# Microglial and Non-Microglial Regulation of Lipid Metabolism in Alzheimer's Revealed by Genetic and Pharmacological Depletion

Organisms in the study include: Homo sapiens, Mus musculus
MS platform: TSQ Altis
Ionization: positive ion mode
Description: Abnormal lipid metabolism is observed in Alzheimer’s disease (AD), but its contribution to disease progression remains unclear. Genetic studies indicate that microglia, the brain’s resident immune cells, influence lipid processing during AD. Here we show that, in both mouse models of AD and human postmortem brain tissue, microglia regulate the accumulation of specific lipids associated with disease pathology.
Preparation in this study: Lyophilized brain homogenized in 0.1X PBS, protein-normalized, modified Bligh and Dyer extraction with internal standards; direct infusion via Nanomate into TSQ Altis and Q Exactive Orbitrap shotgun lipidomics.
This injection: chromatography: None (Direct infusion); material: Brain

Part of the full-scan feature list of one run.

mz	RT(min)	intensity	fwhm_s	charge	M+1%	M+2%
914.4	0.64	3.9e5	6	-	-	-
754.1	0.65	6.7e5	5	-	-	-
759.5	0.65	5.6e5	20	-	-	-
948.8	0.65	5.2e5	38	-	-	-
838.3	0.65	5.2e5	5	-	-	-
629.5	0.65	5.0e5	28	-	-	-
928.7	0.65	4.9e5	27	-	-	-
648.4	0.65	4.3e5	270	-	-	-
763.0	0.65	4.3e5	7	-	-	-
614.0	0.65	4.1e5	16	-	-	-
615.0	0.65	4.0e5	4	1	47	-
688.9	0.65	3.7e5	11	-	-	-
846.5	0.66	6.0e5	276	-	-	-
804.0	0.66	6.0e5	6	-	-	-
777.5	0.66	5.7e5	22	-	-	-
807.0	0.66	4.7e5	5	-	-	-
677.6	0.66	4.3e5	13	-	-	-
716.1	0.66	4.0e5	275	-	-	-
736.0	0.66	4.0e5	3	-	-	-
885.4	0.66	3.9e5	25	-	-	-
833.9	0.66	3.5e5	6	-	-	-
942.7	0.67	4.8e5	262	-	-	-
501.5	0.67	4.7e5	3	-	-	-
558.2	0.67	4.6e5	26	-	-	-
941.7	0.67	4.6e5	262	-	-	-
629.0	0.67	4.5e5	9	-	-	-
940.5	0.67	4.1e5	24	-	-	-
534.2	0.67	4.0e5	20	-	-	-
780.9	0.68	6.6e5	7	-	-	-
626.2	0.68	5.4e5	21	-	-	-
573.6	0.68	5.0e5	7	-	-	-
845.2	0.68	4.5e5	16	-	-	-
835.4	0.68	4.3e5	7	-	-	-
560.9	0.68	4.0e5	5	-	-	-
990.4	0.68	3.8e5	34	-	-	-
895.5	0.68	3.7e5	21	-	-	-
886.4	0.68	3.6e5	12	-	-	-
582.2	0.68	3.5e5	23	-	-	-
969.3	0.68	3.5e5	9	1	76	-
636.0	0.69	5.4e5	3	-	-	-
997.5	0.69	5.1e5	264	-	-	-
853.0	0.69	5.0e5	3	-	-	-
572.6	0.69	3.7e5	5	-	-	-
915.6	0.69	3.5e5	5	-	-	-
555.6	0.69	3.5e5	2	-	-	-
782.5	0.69	3.2e6	2	1	66	-
699.7	0.69	3.6e5	5	-	-	-
839.1	0.69	3.5e5	5	-	-	-
704.3	0.70	5.9e5	9	-	-	-
638.4	0.70	4.6e5	5	-	-	-
867.4	0.70	4.5e5	285	-	-	-
678.0	0.70	3.8e5	4	-	-	-
954.4	0.70	3.6e5	23	1	83	-
719.5	0.70	3.5e5	12	-	-	-
559.3	0.71	7.1e5	8	-	-	-
849.5	0.71	6.2e5	265	-	-	-
752.1	0.71	5.4e5	11	-	-	-
762.1	0.71	4.7e5	4	-	-	-
811.0	0.71	4.6e5	5	-	-	-
709.6	0.71	4.3e5	273	-	-	-
937.9	0.71	4.1e5	9	-	-	-
880.8	0.71	3.8e5	13	-	-	-
552.0	0.71	3.6e5	6	-	-	-
544.6	0.71	3.6e5	6	-	-	-
511.5	0.71	3.5e5	9	-	-	-
753.5	0.72	8.0e5	40	-	-	-
608.2	0.72	6.2e5	277	-	-	-
564.2	0.72	6.1e5	42	-	-	-
801.5	0.72	5.4e5	14	-	-	-
951.2	0.72	4.4e5	2	-	-	-
649.0	0.72	4.4e5	15	-	-	-
703.4	0.72	4.4e5	9	-	-	-
719.0	0.72	4.3e5	8	-	-	-
620.6	0.72	4.0e5	10	-	-	-
542.5	0.72	3.9e5	5	-	-	-
909.2	0.72	3.9e5	7	-	-	-
891.1	0.72	3.8e5	4	-	-	-
538.3	0.73	9.9e5	49	-	-	-
537.4	0.73	9.2e5	11	-	-	-
535.2	0.73	8.7e5	11	-	-	-
785.5	0.73	5.9e5	263	-	-	-
847.1	0.73	5.0e5	8	-	-	-
533.1	0.73	4.9e5	50	-	-	-
661.1	0.73	4.6e5	10	-	-	-
579.0	0.73	4.5e5	49	-	-	-
649.4	0.73	4.3e5	273	-	-	-
927.3	0.73	4.0e5	16	-	-	-
731.1	0.73	4.0e5	4	-	-	-
728.1	0.73	3.8e5	9	-	-	-
651.3	0.74	2.0e6	286	-	-	-
786.5	0.74	6.9e5	27	-	-	-
622.3	0.74	6.9e5	4	1	53	-
989.5	0.74	5.7e5	16	-	-	-
576.4	0.74	5.7e5	8	-	-	-
987.3	0.74	5.2e5	9	1	66	-
988.3	0.74	5.0e5	13	-	-	-
673.3	0.74	5.0e5	28	-	-	-
632.2	0.74	4.7e5	19	-	-	-
819.4	0.74	4.6e5	8	-	-	-
707.4	0.74	4.6e5	9	-	-	-
